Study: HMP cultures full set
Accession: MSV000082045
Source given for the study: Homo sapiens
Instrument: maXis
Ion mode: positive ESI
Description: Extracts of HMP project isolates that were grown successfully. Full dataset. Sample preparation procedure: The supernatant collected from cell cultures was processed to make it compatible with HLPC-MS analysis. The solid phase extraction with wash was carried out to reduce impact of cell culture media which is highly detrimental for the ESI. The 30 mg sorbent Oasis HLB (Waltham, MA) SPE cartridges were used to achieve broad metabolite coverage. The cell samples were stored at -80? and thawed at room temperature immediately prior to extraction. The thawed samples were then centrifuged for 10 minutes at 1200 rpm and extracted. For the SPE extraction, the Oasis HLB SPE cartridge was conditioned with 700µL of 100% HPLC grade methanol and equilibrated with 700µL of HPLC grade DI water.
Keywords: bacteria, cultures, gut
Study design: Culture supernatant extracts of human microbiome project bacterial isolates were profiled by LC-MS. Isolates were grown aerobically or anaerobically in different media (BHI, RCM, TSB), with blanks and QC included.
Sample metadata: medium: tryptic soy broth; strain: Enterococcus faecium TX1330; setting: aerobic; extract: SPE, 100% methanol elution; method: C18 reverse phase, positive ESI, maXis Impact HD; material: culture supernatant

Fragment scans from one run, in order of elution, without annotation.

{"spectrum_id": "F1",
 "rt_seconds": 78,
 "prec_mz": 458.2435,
 "peaks": {"84.072": 22, "86.088": 67, "129.096": 28, "199.176": 18, "203.100": 100, "204.103": 11, "227.173": 10, "242.148": 11, "245.112": 20, "356.186": 11}}

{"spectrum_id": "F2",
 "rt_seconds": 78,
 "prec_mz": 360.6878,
 "peaks": {"84.035": 7, "84.072": 17, "86.088": 9, "110.064": 50, "116.064": 100, "129.096": 28, "176.114": 7, "289.157": 41, "303.155": 13, "360.688": 86}}

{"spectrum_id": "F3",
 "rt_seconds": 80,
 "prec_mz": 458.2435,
 "peaks": {"84.072": 45, "86.088": 64, "129.097": 56, "197.161": 18, "203.099": 100, "229.153": 31, "244.127": 21, "245.113": 23, "341.254": 45, "456.319": 49}}

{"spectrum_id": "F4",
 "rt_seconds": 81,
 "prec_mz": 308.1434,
 "peaks": {"84.036": 46, "84.073": 67, "104.045": 32, "129.096": 100, "150.052": 43, "205.093": 32, "222.122": 37, "240.132": 52, "275.136": 29, "284.141": 52}}

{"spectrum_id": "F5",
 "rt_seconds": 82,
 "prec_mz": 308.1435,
 "peaks": {"84.037": 35, "84.073": 64, "104.046": 24, "129.096": 100, "150.054": 26, "188.066": 25, "195.111": 19, "205.094": 44, "240.132": 50, "284.140": 41}}

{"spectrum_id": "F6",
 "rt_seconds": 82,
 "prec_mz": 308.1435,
 "peaks": {"84.074": 43, "104.045": 48, "129.095": 100, "150.052": 29, "188.066": 30, "205.095": 31, "222.121": 26, "240.132": 39, "275.137": 24, "284.141": 69}}

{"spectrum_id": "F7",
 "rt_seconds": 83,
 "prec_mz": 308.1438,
 "peaks": {"84.037": 51, "84.072": 51, "104.046": 71, "129.097": 96, "150.053": 62, "205.093": 40, "211.111": 31, "240.133": 69, "275.135": 57, "284.142": 100}}

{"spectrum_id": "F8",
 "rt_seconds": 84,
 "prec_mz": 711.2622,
 "peaks": {"139.082": 39, "167.078": 61, "296.123": 36, "321.155": 35, "344.181": 51, "413.202": 42, "595.273": 32, "613.284": 59, "614.287": 26, "711.260": 100}}

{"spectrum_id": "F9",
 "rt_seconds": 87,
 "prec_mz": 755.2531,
 "peaks": {"167.077": 24, "296.124": 24, "344.181": 32, "365.146": 34, "413.203": 18, "620.170": 13, "639.265": 18, "657.279": 24, "737.244": 14, "755.252": 100}}

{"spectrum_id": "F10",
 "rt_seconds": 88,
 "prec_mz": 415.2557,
 "peaks": {"86.088": 40, "169.130": 27, "183.144": 24, "197.126": 46, "211.140": 23, "229.153": 40, "256.146": 16, "310.214": 25, "316.186": 100, "415.255": 95}}

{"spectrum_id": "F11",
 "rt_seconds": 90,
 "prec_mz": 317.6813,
 "peaks": {"84.072": 36, "129.095": 84, "130.044": 35, "136.070": 100, "142.080": 25, "147.071": 22, "227.102": 33, "244.127": 64, "244.164": 29, "286.165": 63}}

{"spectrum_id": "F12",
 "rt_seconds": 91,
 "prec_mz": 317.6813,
 "peaks": {"84.036": 21, "84.073": 30, "91.046": 20, "119.043": 17, "129.096": 62, "130.044": 23, "136.070": 100, "147.073": 18, "244.127": 45, "286.164": 20}}

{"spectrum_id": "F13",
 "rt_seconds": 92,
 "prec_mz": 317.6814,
 "peaks": {"84.037": 19, "84.073": 32, "91.047": 18, "129.096": 57, "130.044": 18, "136.070": 100, "147.072": 25, "244.127": 51, "286.165": 23, "292.165": 17}}

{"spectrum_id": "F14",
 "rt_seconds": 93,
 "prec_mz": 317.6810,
 "peaks": {"84.036": 18, "84.073": 32, "119.043": 17, "129.096": 59, "130.044": 20, "136.070": 100, "227.101": 20, "244.127": 48, "286.164": 17, "292.164": 18}}

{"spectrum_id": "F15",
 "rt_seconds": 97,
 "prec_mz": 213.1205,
 "peaks": {"84.071": 6, "110.057": 5, "114.084": 5, "116.064": 22, "117.070": 7, "125.065": 5, "140.041": 6, "187.116": 7, "201.102": 6, "213.121": 100}}

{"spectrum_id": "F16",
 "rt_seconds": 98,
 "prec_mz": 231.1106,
 "peaks": {"130.057": 14, "143.067": 30, "156.074": 13, "158.091": 100, "159.095": 16, "168.076": 13, "185.104": 10, "188.067": 24, "214.082": 38, "231.110": 32}}

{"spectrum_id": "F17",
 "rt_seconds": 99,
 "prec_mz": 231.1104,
 "peaks": {"130.058": 13, "143.067": 25, "144.071": 16, "156.076": 17, "158.092": 100, "159.095": 18, "168.076": 26, "188.065": 18, "214.082": 40, "231.111": 42}}

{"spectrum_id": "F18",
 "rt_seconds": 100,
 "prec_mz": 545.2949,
 "peaks": {"86.088": 12, "130.042": 4, "147.071": 10, "171.071": 4, "244.127": 100, "245.132": 10, "284.161": 6, "345.177": 15, "357.212": 9, "545.293": 9}}

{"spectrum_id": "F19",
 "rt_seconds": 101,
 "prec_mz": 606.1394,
 "peaks": {"203.058": 56, "217.035": 23, "231.047": 62, "245.025": 91, "346.053": 67, "358.089": 20, "376.095": 61, "475.071": 100, "588.134": 21, "606.140": 99}}

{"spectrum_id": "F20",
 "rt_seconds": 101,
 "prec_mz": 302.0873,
 "peaks": {"84.019": 6, "86.071": 86, "116.040": 16, "157.097": 100, "158.099": 16, "185.088": 46, "188.028": 8, "205.051": 8, "231.119": 8, "302.088": 40}}

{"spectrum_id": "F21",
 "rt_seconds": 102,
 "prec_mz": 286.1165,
 "peaks": {"84.019": 7, "86.072": 34, "110.042": 8, "116.040": 100, "117.044": 13, "130.031": 8, "143.083": 51, "144.085": 6, "171.074": 13, "257.089": 6}}

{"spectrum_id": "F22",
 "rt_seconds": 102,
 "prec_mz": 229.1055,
 "peaks": {"84.057": 4, "86.071": 14, "90.921": 3, "110.044": 4, "115.060": 2, "146.023": 5, "158.057": 7, "168.047": 4, "183.110": 10, "229.106": 100}}

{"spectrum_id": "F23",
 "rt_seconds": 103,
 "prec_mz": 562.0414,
 "peaks": {"86.053": 88, "173.053": 63, "187.063": 37, "197.044": 54, "215.048": 68, "248.968": 47, "296.073": 99, "347.996": 90, "429.055": 37, "562.042": 100}}

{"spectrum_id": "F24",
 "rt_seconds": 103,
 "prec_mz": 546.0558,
 "peaks": {"86.053": 88, "147.009": 16, "159.006": 33, "186.990": 38, "213.071": 16, "244.026": 75, "247.024": 64, "300.031": 100, "345.036": 19, "399.060": 50}}

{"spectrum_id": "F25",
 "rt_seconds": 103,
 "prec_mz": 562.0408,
 "peaks": {"86.053": 58, "173.052": 68, "197.045": 41, "215.010": 33, "215.048": 59, "248.966": 36, "296.075": 91, "347.996": 81, "429.057": 32, "562.041": 100}}

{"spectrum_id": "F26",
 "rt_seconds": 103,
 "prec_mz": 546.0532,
 "peaks": {"86.052": 73, "159.005": 31, "186.991": 36, "213.071": 18, "244.026": 42, "247.025": 57, "300.031": 100, "301.033": 19, "371.078": 13, "399.060": 32}}

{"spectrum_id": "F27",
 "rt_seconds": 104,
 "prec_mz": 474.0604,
 "peaks": {"169.021": 18, "214.027": 100, "243.031": 68, "243.989": 42, "261.035": 71, "325.998": 21, "343.018": 68, "375.034": 44, "411.052": 21, "474.053": 31}}

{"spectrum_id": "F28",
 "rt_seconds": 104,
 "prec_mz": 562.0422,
 "peaks": {"86.053": 39, "173.053": 35, "197.044": 39, "215.012": 33, "215.048": 50, "248.967": 29, "296.074": 94, "347.996": 77, "429.058": 36, "562.042": 100}}

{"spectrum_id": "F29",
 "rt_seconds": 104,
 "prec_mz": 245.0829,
 "peaks": {"84.001": 8, "86.053": 100, "87.056": 13, "120.025": 8, "129.992": 6, "132.039": 10, "133.043": 5, "180.024": 5, "226.010": 5, "245.081": 14}}

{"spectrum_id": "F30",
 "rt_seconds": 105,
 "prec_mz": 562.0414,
 "peaks": {"86.052": 35, "187.063": 26, "197.044": 33, "215.012": 35, "215.048": 57, "248.968": 33, "296.074": 93, "347.997": 87, "429.058": 35, "562.040": 100}}

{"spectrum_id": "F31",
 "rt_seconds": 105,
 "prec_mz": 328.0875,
 "peaks": {"86.053": 68, "116.017": 100, "117.020": 7, "141.035": 7, "185.085": 100, "186.086": 12, "211.017": 13, "213.069": 52, "214.074": 8, "229.061": 6}}

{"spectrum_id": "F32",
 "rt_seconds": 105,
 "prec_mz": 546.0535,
 "peaks": {"86.053": 77, "159.007": 31, "186.990": 29, "213.068": 19, "244.026": 65, "247.025": 67, "272.046": 15, "300.030": 100, "399.060": 43, "543.053": 14}}

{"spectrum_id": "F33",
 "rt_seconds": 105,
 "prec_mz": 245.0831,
 "peaks": {"86.052": 100, "120.024": 5, "129.990": 6, "131.040": 5, "132.042": 6, "179.992": 6, "180.024": 18, "184.973": 5, "199.099": 7, "228.077": 8}}

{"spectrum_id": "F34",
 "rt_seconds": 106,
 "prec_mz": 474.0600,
 "peaks": {"86.052": 66, "102.002": 39, "214.028": 100, "243.032": 79, "243.991": 42, "261.033": 66, "343.023": 74, "358.013": 39, "457.046": 37, "474.058": 56}}

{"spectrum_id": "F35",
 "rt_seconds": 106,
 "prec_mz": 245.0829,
 "peaks": {"86.052": 100, "120.023": 15, "132.042": 9, "154.007": 6, "158.026": 8, "160.996": 5, "180.024": 36, "195.976": 6, "226.014": 21, "228.014": 6}}

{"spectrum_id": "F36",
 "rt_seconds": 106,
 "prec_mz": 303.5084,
 "peaks": {"84.000": 27, "84.037": 13, "86.054": 100, "110.010": 9, "129.042": 9, "132.038": 12, "157.063": 87, "185.048": 44, "203.016": 37, "230.996": 23}}

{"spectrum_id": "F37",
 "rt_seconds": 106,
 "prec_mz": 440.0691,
 "peaks": {"86.052": 15, "125.014": 18, "212.011": 33, "213.032": 42, "229.058": 100, "230.058": 21, "309.021": 15, "343.050": 10, "354.026": 14, "440.072": 42}}

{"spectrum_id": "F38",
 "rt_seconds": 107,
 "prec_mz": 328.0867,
 "peaks": {"86.053": 43, "116.016": 90, "117.018": 4, "185.085": 100, "186.088": 12, "211.018": 5, "213.069": 54, "214.070": 6, "229.057": 6}}

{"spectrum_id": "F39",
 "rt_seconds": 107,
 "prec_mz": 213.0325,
 "peaks": {"86.053": 30, "110.007": 8, "116.017": 17, "122.004": 7, "123.958": 8, "127.948": 8, "139.063": 8, "173.987": 7, "185.088": 15, "213.033": 100}}

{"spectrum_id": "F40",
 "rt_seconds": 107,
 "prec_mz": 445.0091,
 "peaks": {"84.001": 28, "86.053": 23, "102.005": 53, "128.046": 15, "129.991": 45, "147.010": 100, "157.062": 13, "213.033": 34, "227.006": 13, "257.999": 13}}

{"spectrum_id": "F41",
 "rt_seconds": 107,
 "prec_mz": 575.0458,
 "peaks": {"86.052": 12, "120.024": 59, "217.041": 20, "226.021": 15, "234.008": 15, "245.025": 43, "331.023": 48, "332.032": 13, "428.035": 55, "575.047": 100}}

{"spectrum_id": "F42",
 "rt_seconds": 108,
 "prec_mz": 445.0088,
 "peaks": {"84.001": 43, "86.052": 17, "102.005": 64, "128.049": 30, "129.991": 55, "147.010": 100, "185.049": 18, "213.031": 55, "240.980": 24, "257.999": 36}}

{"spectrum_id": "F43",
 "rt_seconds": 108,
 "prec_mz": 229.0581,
 "peaks": {"84.036": 10, "86.055": 12, "98.936": 9, "125.990": 6, "129.045": 16, "139.037": 6, "146.992": 6, "211.074": 7, "211.947": 28, "229.057": 100}}

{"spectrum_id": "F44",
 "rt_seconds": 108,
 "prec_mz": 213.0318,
 "peaks": {"84.041": 11, "86.054": 30, "87.057": 14, "116.017": 28, "125.019": 11, "154.968": 11, "168.965": 10, "178.011": 11, "185.082": 25, "213.031": 100}}

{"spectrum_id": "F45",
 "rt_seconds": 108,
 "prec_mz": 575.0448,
 "peaks": {"120.023": 29, "198.038": 14, "217.039": 23, "226.022": 20, "245.026": 41, "331.021": 32, "332.022": 12, "428.040": 27, "429.043": 12, "575.046": 100}}

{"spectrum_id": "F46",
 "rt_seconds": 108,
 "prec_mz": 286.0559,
 "peaks": {"86.052": 17, "116.016": 100, "120.025": 7, "143.053": 47, "154.998": 12, "160.991": 8, "169.995": 14, "171.037": 16, "206.967": 5, "218.006": 8}}

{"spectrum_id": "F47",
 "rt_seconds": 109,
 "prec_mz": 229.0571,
 "peaks": {"84.036": 5, "107.992": 8, "125.009": 12, "129.045": 11, "131.912": 7, "157.953": 5, "181.017": 21, "182.022": 7, "211.948": 15, "229.057": 100}}

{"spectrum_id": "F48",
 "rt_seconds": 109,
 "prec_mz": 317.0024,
 "peaks": {"84.002": 20, "86.051": 26, "102.005": 32, "116.015": 36, "129.992": 30, "142.023": 53, "143.053": 18, "147.994": 100, "173.049": 24, "286.046": 19}}

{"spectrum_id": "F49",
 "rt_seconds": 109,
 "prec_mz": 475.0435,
 "peaks": {"86.052": 81, "215.011": 33, "216.989": 33, "243.031": 33, "244.973": 69, "342.042": 30, "343.053": 36, "344.002": 77, "376.017": 73, "475.044": 100}}

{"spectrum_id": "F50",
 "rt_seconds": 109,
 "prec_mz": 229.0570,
 "peaks": {"84.037": 5, "86.053": 8, "125.010": 5, "129.043": 8, "157.955": 3, "181.017": 22, "181.055": 2, "183.069": 3, "211.947": 9, "229.057": 100}}

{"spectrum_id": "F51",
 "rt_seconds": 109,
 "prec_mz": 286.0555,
 "peaks": {"86.052": 29, "116.015": 100, "117.018": 7, "120.026": 7, "143.053": 50, "144.055": 7, "154.997": 26, "169.994": 16, "171.037": 11, "218.007": 7}}

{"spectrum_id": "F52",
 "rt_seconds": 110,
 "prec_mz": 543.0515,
 "peaks": {"86.051": 4, "115.032": 6, "143.053": 4, "226.021": 17, "244.026": 5, "257.999": 10, "258.982": 5, "355.998": 4, "373.016": 100, "374.019": 17}}

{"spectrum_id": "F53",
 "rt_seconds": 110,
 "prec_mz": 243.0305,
 "peaks": {"84.001": 51, "86.050": 42, "110.015": 7, "129.006": 26, "197.043": 100, "198.042": 17, "217.039": 5, "225.026": 38, "226.026": 7, "243.029": 9}}

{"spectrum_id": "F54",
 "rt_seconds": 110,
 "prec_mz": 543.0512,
 "peaks": {"115.032": 4, "143.054": 3, "226.022": 13, "257.998": 5, "258.982": 3, "276.002": 3, "355.998": 5, "373.016": 100, "374.019": 16, "543.051": 6}}

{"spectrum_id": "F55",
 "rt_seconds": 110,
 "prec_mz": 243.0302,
 "peaks": {"84.001": 46, "86.052": 33, "129.006": 17, "169.056": 5, "197.043": 100, "198.049": 8, "215.045": 3, "225.028": 47, "226.029": 3}}

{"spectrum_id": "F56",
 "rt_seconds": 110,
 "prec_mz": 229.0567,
 "peaks": {"84.003": 4, "86.053": 6, "124.988": 4, "125.012": 37, "153.036": 14, "157.956": 4, "181.017": 100, "182.020": 10, "211.945": 19, "229.056": 65}}

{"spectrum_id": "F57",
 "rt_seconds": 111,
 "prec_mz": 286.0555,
 "peaks": {"86.053": 54, "87.053": 5, "110.019": 10, "116.015": 100, "120.025": 12, "143.053": 76, "144.057": 7, "155.001": 7, "171.037": 10, "245.024": 7}}

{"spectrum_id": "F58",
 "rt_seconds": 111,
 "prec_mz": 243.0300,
 "peaks": {"84.001": 26, "86.051": 39, "129.006": 13, "197.042": 100, "198.045": 6, "215.048": 3, "225.026": 52, "226.029": 5, "243.030": 7}}

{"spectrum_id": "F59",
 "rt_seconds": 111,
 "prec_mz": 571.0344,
 "peaks": {"184.975": 18, "187.026": 100, "188.028": 8, "213.030": 7, "239.994": 10, "267.978": 24, "285.981": 19, "339.022": 8, "367.008": 27, "385.010": 16}}

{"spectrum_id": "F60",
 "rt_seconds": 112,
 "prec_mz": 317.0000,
 "peaks": {"84.000": 18, "86.052": 25, "102.007": 43, "116.014": 23, "129.990": 29, "136.012": 14, "142.022": 70, "147.992": 100, "159.042": 61, "187.026": 39}}

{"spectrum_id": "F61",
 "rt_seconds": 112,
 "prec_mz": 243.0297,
 "peaks": {"84.000": 15, "86.052": 39, "129.006": 17, "169.059": 3, "197.042": 100, "198.044": 13, "225.027": 53, "226.029": 7, "243.030": 14}}

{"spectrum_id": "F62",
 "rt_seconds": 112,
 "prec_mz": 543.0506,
 "peaks": {"86.052": 5, "115.032": 7, "143.051": 6, "226.021": 14, "240.978": 6, "244.024": 8, "257.999": 9, "355.995": 6, "373.015": 100, "374.017": 14}}

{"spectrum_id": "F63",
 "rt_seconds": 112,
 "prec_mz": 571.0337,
 "peaks": {"184.974": 20, "187.026": 100, "188.028": 10, "213.029": 8, "239.994": 8, "267.979": 20, "285.982": 20, "367.007": 30, "368.009": 6, "385.009": 20}}

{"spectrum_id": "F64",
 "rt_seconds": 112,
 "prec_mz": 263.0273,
 "peaks": {"86.051": 50, "91.010": 8, "116.014": 62, "120.024": 100, "125.998": 8, "147.047": 16, "157.063": 37, "171.035": 8, "244.060": 36, "263.027": 21}}

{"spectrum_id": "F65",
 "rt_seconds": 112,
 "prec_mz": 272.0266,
 "peaks": {"83.015": 16, "84.001": 100, "86.052": 45, "129.989": 69, "143.054": 43, "147.993": 18, "171.035": 16, "226.022": 36, "240.976": 37, "241.978": 18}}

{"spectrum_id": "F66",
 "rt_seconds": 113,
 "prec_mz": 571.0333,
 "peaks": {"184.974": 9, "187.026": 100, "188.028": 9, "213.030": 8, "267.978": 16, "285.982": 17, "339.021": 5, "357.027": 6, "367.005": 26, "385.010": 18}}

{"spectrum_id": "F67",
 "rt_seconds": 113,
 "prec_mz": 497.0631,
 "peaks": {"86.051": 4, "127.027": 19, "155.012": 22, "212.996": 5, "230.014": 100, "231.015": 10, "244.026": 5, "268.056": 5, "343.049": 4, "497.061": 9}}

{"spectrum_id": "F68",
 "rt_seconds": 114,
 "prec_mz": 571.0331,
 "peaks": {"184.974": 11, "187.025": 100, "188.028": 9, "213.030": 10, "239.992": 5, "267.979": 15, "285.981": 19, "367.006": 26, "368.009": 5, "385.008": 20}}

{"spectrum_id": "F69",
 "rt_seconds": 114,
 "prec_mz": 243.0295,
 "peaks": {"84.000": 22, "86.052": 100, "129.003": 7, "129.042": 5, "132.041": 7, "197.042": 87, "198.046": 6, "225.027": 40, "226.025": 9, "243.029": 11}}

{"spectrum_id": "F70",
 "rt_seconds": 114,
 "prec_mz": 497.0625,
 "peaks": {"86.051": 5, "127.027": 19, "155.011": 21, "212.995": 5, "230.014": 100, "231.016": 13, "240.066": 8, "268.052": 4, "497.063": 15}}

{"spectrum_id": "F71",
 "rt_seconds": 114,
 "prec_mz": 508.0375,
 "peaks": {"86.052": 9, "110.018": 60, "227.017": 14, "272.042": 5, "279.018": 5, "314.034": 4, "391.044": 5, "419.026": 13, "420.028": 4, "508.038": 100}}

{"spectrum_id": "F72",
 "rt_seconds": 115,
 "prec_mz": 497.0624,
 "peaks": {"86.053": 3, "127.027": 17, "133.001": 4, "155.011": 17, "212.992": 5, "230.014": 100, "231.017": 9, "240.067": 5, "268.051": 6, "497.064": 11}}

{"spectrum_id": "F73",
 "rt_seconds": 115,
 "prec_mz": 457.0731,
 "peaks": {"86.052": 9, "185.083": 10, "213.067": 5, "230.011": 3, "245.007": 100, "246.008": 13}}

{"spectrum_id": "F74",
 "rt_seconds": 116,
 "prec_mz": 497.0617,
 "peaks": {"127.027": 15, "155.011": 16, "212.992": 3, "230.014": 100, "231.016": 10, "240.070": 4, "268.051": 5, "497.060": 10}}

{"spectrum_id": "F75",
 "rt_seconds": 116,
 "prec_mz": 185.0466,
 "peaks": {"86.052": 54, "87.054": 2, "112.057": 23, "114.036": 7, "140.042": 12, "140.084": 2, "157.060": 7, "157.083": 2, "158.067": 4, "185.046": 100}}

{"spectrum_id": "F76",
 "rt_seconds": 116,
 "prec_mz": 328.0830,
 "peaks": {"86.052": 44, "116.014": 100, "117.017": 4, "183.068": 16, "185.082": 99, "186.085": 12, "211.051": 12, "213.066": 54, "214.069": 7, "229.054": 10}}

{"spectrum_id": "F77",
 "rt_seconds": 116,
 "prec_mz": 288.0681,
 "peaks": {"86.051": 100, "87.054": 8, "116.014": 14, "118.030": 9, "129.041": 96, "132.041": 15, "143.052": 42, "157.026": 25, "171.036": 18, "175.029": 17}}

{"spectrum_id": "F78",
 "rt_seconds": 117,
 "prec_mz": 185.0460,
 "peaks": {"86.052": 61, "87.055": 2, "112.057": 11, "114.036": 8, "127.996": 2, "140.020": 2, "140.043": 7, "157.064": 16, "158.061": 3, "185.046": 100}}

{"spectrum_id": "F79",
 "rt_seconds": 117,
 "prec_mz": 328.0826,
 "peaks": {"86.052": 41, "116.015": 100, "117.017": 5, "183.067": 18, "185.082": 95, "186.085": 12, "211.051": 13, "213.067": 44, "214.068": 6, "229.054": 9}}

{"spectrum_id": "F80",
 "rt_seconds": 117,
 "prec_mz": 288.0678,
 "peaks": {"86.051": 100, "87.054": 5, "116.015": 4, "118.029": 10, "129.041": 33, "143.051": 6, "157.025": 9, "171.036": 24, "175.029": 20, "288.067": 9}}

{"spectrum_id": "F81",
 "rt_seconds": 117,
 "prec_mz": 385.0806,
 "peaks": {"86.052": 15, "169.057": 19, "183.068": 21, "189.039": 13, "197.041": 46, "211.051": 14, "286.052": 100, "287.054": 14, "310.082": 11, "385.080": 69}}

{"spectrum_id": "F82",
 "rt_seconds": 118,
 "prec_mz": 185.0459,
 "peaks": {"81.016": 2, "86.052": 54, "97.018": 4, "112.059": 7, "114.035": 2, "127.998": 8, "140.043": 12, "157.062": 17, "183.028": 3, "185.046": 100}}

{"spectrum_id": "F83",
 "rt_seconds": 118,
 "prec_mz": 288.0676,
 "peaks": {"86.051": 100, "87.054": 5, "118.029": 9, "129.041": 11, "143.051": 6, "157.026": 4, "171.036": 26, "175.029": 25, "288.068": 9}}

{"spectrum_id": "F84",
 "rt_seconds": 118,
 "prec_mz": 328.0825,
 "peaks": {"86.051": 55, "116.014": 100, "117.017": 4, "183.066": 20, "185.082": 85, "186.085": 12, "211.052": 11, "213.066": 41, "214.068": 5, "229.054": 8}}

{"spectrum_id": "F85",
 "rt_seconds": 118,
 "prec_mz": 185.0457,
 "peaks": {"86.051": 47, "112.056": 14, "117.019": 3, "128.000": 3, "139.058": 3, "140.045": 12, "157.055": 4, "166.982": 3, "172.980": 3, "185.045": 100}}

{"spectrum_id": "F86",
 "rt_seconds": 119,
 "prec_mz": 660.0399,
 "peaks": {"132.998": 12, "243.987": 9, "244.023": 15, "278.006": 10, "305.989": 15, "390.979": 14, "419.027": 11, "513.051": 10, "657.051": 30, "660.038": 100}}

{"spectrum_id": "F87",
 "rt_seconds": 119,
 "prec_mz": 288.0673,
 "peaks": {"86.051": 100, "87.054": 5, "118.029": 9, "129.041": 6, "143.052": 5, "171.035": 23, "175.029": 26, "288.067": 10}}

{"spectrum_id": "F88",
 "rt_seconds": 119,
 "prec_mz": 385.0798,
 "peaks": {"86.051": 12, "169.057": 19, "183.066": 23, "189.038": 15, "197.041": 33, "211.050": 19, "286.053": 100, "287.056": 13, "310.078": 8, "385.081": 68}}

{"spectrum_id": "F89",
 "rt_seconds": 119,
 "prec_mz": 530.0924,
 "peaks": {"86.051": 60, "87.055": 4, "118.030": 6, "129.042": 9, "143.051": 5, "171.036": 17, "175.029": 18, "288.068": 100, "289.071": 14}}

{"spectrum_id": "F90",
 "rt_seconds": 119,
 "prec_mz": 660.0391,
 "peaks": {"86.051": 29, "133.000": 25, "243.987": 22, "244.022": 34, "248.987": 33, "278.004": 30, "305.989": 43, "390.980": 26, "657.050": 50, "660.037": 100}}

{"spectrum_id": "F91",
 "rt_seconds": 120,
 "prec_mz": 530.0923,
 "peaks": {"86.051": 38, "118.030": 7, "129.040": 4, "171.035": 21, "175.029": 14, "288.067": 100, "289.069": 15}}

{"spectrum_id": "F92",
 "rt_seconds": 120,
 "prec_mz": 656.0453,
 "peaks": {"86.051": 14, "132.998": 11, "157.026": 22, "185.006": 9, "199.017": 10, "213.028": 13, "227.003": 16, "244.022": 13, "524.044": 15, "656.046": 100}}

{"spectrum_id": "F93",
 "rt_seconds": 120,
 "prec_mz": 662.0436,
 "peaks": {"140.998": 13, "221.005": 19, "243.986": 15, "244.022": 25, "248.988": 28, "278.004": 27, "305.989": 47, "419.025": 23, "660.038": 99, "662.041": 100}}

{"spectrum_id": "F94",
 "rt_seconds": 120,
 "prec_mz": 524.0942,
 "peaks": {"86.051": 70, "116.015": 5, "118.028": 11, "129.040": 21, "143.051": 5, "171.036": 21, "175.029": 23, "288.068": 100, "289.071": 10, "504.979": 6}}

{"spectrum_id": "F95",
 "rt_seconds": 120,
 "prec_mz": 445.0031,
 "peaks": {"84.001": 58, "86.051": 25, "101.021": 16, "102.004": 59, "129.988": 60, "147.008": 100, "229.053": 15, "240.976": 18, "257.996": 34, "298.997": 19}}

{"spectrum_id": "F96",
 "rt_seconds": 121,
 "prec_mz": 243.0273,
 "peaks": {"84.000": 23, "86.051": 49, "102.004": 5, "129.003": 7, "141.000": 12, "197.040": 100, "198.044": 11, "225.023": 62, "226.029": 5, "243.028": 11}}

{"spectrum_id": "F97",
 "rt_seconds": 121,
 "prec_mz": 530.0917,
 "peaks": {"86.051": 56, "118.030": 7, "129.041": 6, "143.052": 3, "171.035": 24, "175.029": 15, "288.067": 100, "289.070": 15}}

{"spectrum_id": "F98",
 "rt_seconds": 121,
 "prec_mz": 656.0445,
 "peaks": {"86.051": 10, "116.014": 9, "132.998": 13, "157.024": 18, "243.986": 11, "244.021": 16, "390.979": 8, "411.013": 8, "524.044": 12, "656.044": 100}}

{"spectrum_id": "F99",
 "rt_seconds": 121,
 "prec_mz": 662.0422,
 "peaks": {"132.998": 22, "243.987": 16, "244.021": 17, "248.989": 22, "278.005": 24, "305.987": 30, "390.977": 20, "419.024": 18, "660.039": 100, "662.042": 69}}

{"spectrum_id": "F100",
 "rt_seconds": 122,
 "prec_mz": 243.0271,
 "peaks": {"83.999": 51, "86.051": 100, "128.045": 12, "129.993": 14, "141.037": 10, "155.009": 10, "172.037": 7, "197.042": 100, "217.037": 9, "225.026": 74}}
